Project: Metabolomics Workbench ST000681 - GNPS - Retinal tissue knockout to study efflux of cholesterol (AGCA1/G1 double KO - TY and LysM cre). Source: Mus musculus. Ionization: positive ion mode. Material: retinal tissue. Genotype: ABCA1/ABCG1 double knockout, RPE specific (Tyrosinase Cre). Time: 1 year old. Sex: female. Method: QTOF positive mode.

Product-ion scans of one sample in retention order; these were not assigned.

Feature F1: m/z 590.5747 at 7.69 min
# Mass	rel_int
133.083	69
149.021	36
150.026	71
151.026	110
195.121	202
207.089	33
247.244	23
250.251	139
252.267	61
264.269	600
268.260	28
281.164	66
281.294	35
282.280	168
292.296	128
298.306	29
299.305	52
301.139	315
302.147	363
309.328	35
310.305	104
327.337	47
530.471	20
532.551	20
544.528	24
544.553	105
547.575	48
562.555	999
565.345	28
565.412	37
565.500	21
565.565	396
565.608	45
573.403	32
580.314	71
580.541	618

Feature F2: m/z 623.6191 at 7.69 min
# Mass	rel_int
59.063	103
151.026	22
195.123	254
207.091	49
250.254	110
252.272	42
264.267	389
281.165	21
281.185	41
282.281	96
291.240	21
292.305	80
299.295	23
301.143	254
302.138	135
302.150	60
309.328	46
310.310	89
327.329	20
391.341	20
532.545	59
544.544	45
562.557	873
563.526	24
563.551	29
565.428	22
565.465	22
565.571	307
565.602	22
580.282	64
580.544	580
580.610	62
590.417	158
590.471	27
590.559	999
623.622	366

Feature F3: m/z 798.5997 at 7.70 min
# Mass	rel_int
362.277	17
363.283	12
391.285	32
421.327	12
562.554	12
590.566	13
599.515	10
641.589	808
657.583	59
723.492	18
782.602	999

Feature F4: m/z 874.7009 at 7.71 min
# Mass	rel_int
146.980	11
184.072	45
633.587	33
653.547	21
655.561	112
779.557	158
816.650	514
826.592	35
826.664	12
838.551	15
838.633	999
874.704	119

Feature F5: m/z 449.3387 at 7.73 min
# Mass	rel_int
59.063	999
149.023	32
195.123	10
279.085	13
301.141	467
337.144	20
337.212	31
380.271	31
380.293	15
449.341	221

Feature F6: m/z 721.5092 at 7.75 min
# Mass	rel_int
59.062	75
253.255	12
341.307	21
407.255	21
577.686	9
579.534	881
580.536	68
609.406	9
625.519	17
643.536	21
660.561	75
665.434	9
665.512	776
694.542	178
721.509	999

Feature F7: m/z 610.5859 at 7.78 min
# Mass	rel_int
59.062	125
149.023	999
167.031	104
185.118	18
191.070	18
209.085	51
251.056	42
279.157	232
307.116	54
341.293	16
355.244	17
363.171	72
391.286	761
419.238	59
475.284	97
478.387	169
478.403	114
492.305	39
492.320	30
492.335	44
492.397	20
492.497	20
492.519	20

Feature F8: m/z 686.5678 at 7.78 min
# Mass	rel_int
57.071	18
149.022	619
167.031	97
167.043	18
181.053	18
205.087	94
241.186	21
261.151	22
279.156	242
283.275	52
295.240	18
307.107	36
311.265	24
313.269	24
313.276	39
363.170	78
366.260	36
391.283	999
475.286	22
475.313	72
478.324	45
478.396	296
492.319	30
492.405	114
492.426	72
492.467	46
492.507	42
592.589	58
593.549	25
593.580	25
610.555	79
610.596	93
610.622	46
651.542	53
669.546	36
686.558	48

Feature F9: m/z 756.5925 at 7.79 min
# Mass	rel_int
146.981	11
149.021	19
167.033	13
184.073	70
279.161	37
311.296	40
337.274	27
361.266	12
364.257	16
365.303	259
385.277	43
391.284	160
392.292	137
420.322	13
478.390	58
488.318	19
492.307	14
573.504	14
593.565	14
607.565	999
610.366	12
610.581	48
610.621	14
615.573	83
669.534	11
686.438	55
686.476	15
686.522	14
686.562	37
686.589	21
697.456	14
748.465	11
748.504	19
748.592	923
754.148	15
756.584	854

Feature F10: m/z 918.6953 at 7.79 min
# Mass	rel_int
184.073	253
337.273	10
365.306	58
385.278	11
391.286	17
392.283	6
392.300	17
607.563	155
610.587	6
615.572	14
657.578	19
686.576	11
697.478	8
748.524	6
748.596	136
756.586	230
766.678	6
796.594	8
842.666	552
918.699	999

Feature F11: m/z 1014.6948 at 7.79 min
# Mass	rel_int
184.072	156
365.304	13
392.296	10
607.566	75
615.569	10
657.580	11
748.586	69
756.592	120
831.635	19
842.665	285
918.698	999
955.615	23
1014.706	230

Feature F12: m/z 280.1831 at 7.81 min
# Mass	rel_int
57.072	10
121.029	52
122.032	38
149.023	999
150.026	968
205.085	47
206.088	131

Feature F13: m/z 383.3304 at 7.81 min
# Mass	rel_int
57.077	18
133.096	10
146.073	11
149.022	999
150.026	966
157.101	23
159.109	15
168.036	25
191.066	12
205.085	56
206.090	141
220.059	18
280.099	30
280.162	172
292.981	10
301.141	249
317.112	60
317.126	36
317.156	16
317.206	16
317.263	11
383.329	498

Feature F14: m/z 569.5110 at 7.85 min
# Mass	rel_int
57.073	68
59.061	46
59.065	46
313.274	730
551.511	999

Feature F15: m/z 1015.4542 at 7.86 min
# Mass	rel_int
184.073	191
385.277	11
591.498	122
660.605	26
801.576	29
801.687	999

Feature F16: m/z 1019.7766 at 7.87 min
# Mass	rel_int
124.999	42
184.073	999
185.075	288
709.496	43
801.692	87
1015.704	39
1016.479	391

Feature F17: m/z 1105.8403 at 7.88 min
# Mass	rel_int
184.073	23
873.617	15
997.612	147
1018.728	595
1020.743	14
1021.740	438
1056.688	999

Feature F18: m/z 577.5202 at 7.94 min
# Mass	rel_int
135.116	39
247.244	37
252.269	89
253.271	75
264.268	935
265.271	999
282.276	109
283.282	144
292.300	181
293.303	217
310.314	42
311.310	47
339.289	286
339.347	72
547.563	77
559.564	358
575.685	46
575.736	45

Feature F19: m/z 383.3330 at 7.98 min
# Mass	rel_int
57.036	16
59.053	24
81.071	24
88.108	20
121.099	18
131.090	12
133.101	31
143.085	14
145.104	13
147.111	32
149.022	62
157.100	45
173.083	17
195.123	34
205.083	21
211.151	15
219.055	35
229.160	12
239.184	12
252.193	17
253.190	30
279.076	13
279.094	87
279.156	64
292.993	18
301.143	469
341.003	20
348.237	20
363.323	51
366.139	15
366.265	519
366.367	41
380.211	21
380.272	198
380.358	16
383.333	999

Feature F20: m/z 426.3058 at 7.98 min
# Mass	rel_int
59.059	11
87.043	15
101.061	49
131.072	28
133.099	17
135.120	13
157.099	34
159.066	19
175.128	13
205.089	38
217.139	27
241.123	12
261.179	12
279.088	66
279.155	12
282.160	12
301.143	298
365.324	11
366.199	21
366.226	16
366.262	220
366.296	11
380.224	32
380.276	109
380.306	22
383.158	80
383.224	36
383.261	52
383.279	11
383.293	35
383.334	999
409.284	94

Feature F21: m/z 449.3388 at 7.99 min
# Mass	rel_int
59.063	999
279.090	29
301.141	101
365.326	13
366.204	12
366.265	87
366.350	16
380.225	13
380.286	25
383.137	11
383.269	22
383.330	388
409.278	73
426.261	25
426.289	16
426.313	54
449.338	275

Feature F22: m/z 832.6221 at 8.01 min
# Mass	rel_int
184.072	18
327.220	10
385.273	84
392.293	41
635.538	22
667.528	999
668.532	20
727.492	39
727.536	38
727.575	24
727.623	26
727.689	16
728.235	11
776.560	150
789.571	14
832.615	739

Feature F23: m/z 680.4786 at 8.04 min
# Mass	rel_int
59.063	21
171.116	13
175.148	12
185.132	14
189.164	17
203.179	36
259.242	21
269.226	78
287.236	167
341.306	321
361.275	63
495.269	56
551.329	68
584.581	10
602.591	103
603.601	11
607.390	126
620.590	18
627.536	71
643.577	435
645.549	999
663.456	476
680.484	75

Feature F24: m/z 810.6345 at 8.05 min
# Mass	rel_int
146.984	20
184.073	281
355.068	29
359.026	73
362.283	26
385.276	136
389.309	22
390.310	34
392.294	82
393.301	16
419.004	24
429.089	131
579.535	156
613.559	24
627.548	19
635.544	20
635.593	19
643.617	18
645.548	69
663.449	40
667.525	36
669.621	472
684.204	698
684.510	138
684.580	17
703.491	18
703.599	999
716.454	17
720.555	51
751.534	18
753.574	16
754.560	92
776.465	18
776.560	352
776.655	812
792.669	21

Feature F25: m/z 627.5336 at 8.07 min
# Mass	rel_int
59.062	11
203.178	15
250.254	31
256.261	61
262.253	379
280.268	63
283.262	19
284.297	33
311.294	83
340.354	15
341.306	182
540.367	15
540.396	11
540.439	25
540.535	999
567.519	12
572.562	11
584.580	34
602.479	14
602.519	34
602.590	701
625.525	12
627.533	754

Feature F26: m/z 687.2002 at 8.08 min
# Mass	rel_int
149.021	29
167.032	12
262.252	67
264.274	18
279.159	19
280.170	14
280.271	12
341.305	10
360.018	12
391.287	22
392.288	42
432.093	33
580.528	10
580.551	19
598.597	19
602.588	23
603.543	11
610.597	35
628.605	445
628.659	11
629.556	17
642.584	205
646.527	23
646.563	42
646.607	108
678.472	22
678.648	497
681.327	10
683.434	13
683.501	999
683.595	19
683.632	28
684.194	14
684.234	12
687.203	174

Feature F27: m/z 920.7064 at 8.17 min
# Mass	rel_int
184.074	56
619.605	21
652.543	110
654.619	108
760.595	165
778.607	256
837.556	110
837.686	999
920.714	385

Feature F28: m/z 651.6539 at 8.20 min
# Mass	rel_int
59.063	48
165.085	11
264.278	36
273.174	65
282.284	40
300.279	22
301.140	65
301.169	12
311.289	25
318.299	19
337.212	42
340.351	13
363.314	10
380.253	14
380.276	32
380.284	28
396.282	18
413.212	11
413.268	999
413.314	29
478.384	201
478.412	34
478.437	43
604.619	39
605.553	39
622.602	125
622.625	97
623.570	36
640.400	18
640.498	29
640.533	43
640.617	473

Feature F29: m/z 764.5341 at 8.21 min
# Mass	rel_int
102.126	39
184.072	89
185.075	36
186.073	13
264.271	23
270.275	10
273.171	48
282.279	69
300.278	20
301.142	48
311.288	11
318.299	31
337.214	27
340.350	17
380.294	18
380.313	18
385.268	12
413.266	999
478.390	250
579.537	559
604.596	17
622.609	167
623.506	249
623.578	12
640.492	12
640.555	30
640.626	404
651.388	44
651.503	20
651.515	12
651.535	81
651.567	34
651.604	15
651.641	85

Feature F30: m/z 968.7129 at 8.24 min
# Mass	rel_int
146.980	18
184.073	194
271.240	20
289.251	60
309.281	10
341.304	243
363.289	155
383.314	32
411.346	28
424.355	12
467.404	24
495.433	17
496.254	13
523.469	14
552.338	11
628.433	20
628.477	10
628.553	70
628.607	10
629.547	239
629.607	13
647.566	141
664.450	48
664.484	22
664.591	330
785.638	45
786.599	17
786.621	18
841.983	15
844.514	19
844.681	947
909.620	53
909.660	38
968.710	999

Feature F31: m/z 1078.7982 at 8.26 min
# Mass	rel_int
184.073	12
863.699	21
885.679	299
1009.671	361
1010.673	11
1020.742	248
1065.338	10
1068.745	999
1069.747	49
1078.791	80

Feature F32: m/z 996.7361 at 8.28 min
# Mass	rel_int
184.072	113
918.698	291
937.650	5
993.549	5
996.744	999

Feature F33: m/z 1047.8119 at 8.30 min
# Mass	rel_int
124.999	52
184.072	999
185.075	294
282.279	103
651.536	254
737.532	55
998.750	38
1030.789	248
1043.737	68
1044.421	516

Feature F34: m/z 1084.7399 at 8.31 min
# Mass	rel_int
184.073	68
185.075	18
651.535	15
901.653	15
1025.643	146
1047.765	999

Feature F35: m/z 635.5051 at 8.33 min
# Mass	rel_int
57.072	5
59.063	17
250.265	5
262.252	60
263.256	43
281.274	9
292.233	6
313.271	13
314.281	14
599.611	24
617.604	208
618.420	8
618.454	11
618.590	6
618.642	10
633.467	10
635.500	999

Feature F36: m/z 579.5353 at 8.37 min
# Mass	rel_int
57.072	9
71.087	8
149.023	7
239.236	10
253.256	6
264.269	22
267.269	8
294.281	27
300.189	7
301.142	555
313.275	16
464.376	15
516.516	96
534.525	342
579.537	999

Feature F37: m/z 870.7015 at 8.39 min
# Mass	rel_int
184.073	178
185.129	5
217.195	17
285.285	6
297.258	14
311.233	17
313.274	10
315.268	24
339.291	137
341.306	223
389.308	59
575.517	9
579.538	26
603.629	8
604.592	10
605.553	500
605.629	5
614.583	7
619.529	67
623.545	18
623.578	16
637.555	6
637.628	36
640.590	186
655.574	195
655.644	105
673.584	104
690.439	6
690.480	15
690.579	36
690.611	116
690.657	19
690.721	7
867.903	6
870.698	999

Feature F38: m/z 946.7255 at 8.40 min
# Mass	rel_int
184.073	252
315.266	15
339.291	46
341.306	92
389.307	18
604.622	18
605.551	245
619.527	46
623.566	28
637.636	16
640.586	91
655.579	131
655.642	68
673.579	38
673.608	10
690.502	13
690.598	75
690.637	35
870.534	15
870.572	10
870.696	999
946.731	813

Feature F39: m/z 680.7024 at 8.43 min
# Mass	rel_int
59.062	183
252.269	48
264.268	477
282.279	81
495.269	49
551.327	58
600.614	33
604.601	34
607.392	79
612.607	127
630.620	999
648.551	14
648.624	230
663.452	311

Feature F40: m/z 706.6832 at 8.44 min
# Mass	rel_int
59.062	129
264.270	12
495.268	13
496.273	13
551.334	14
552.333	16
604.602	9
605.610	8
607.390	13
608.396	25
630.621	57
648.632	13
663.455	34
664.458	82
680.492	7
680.666	152
681.483	13
681.509	6
681.666	262
706.683	999
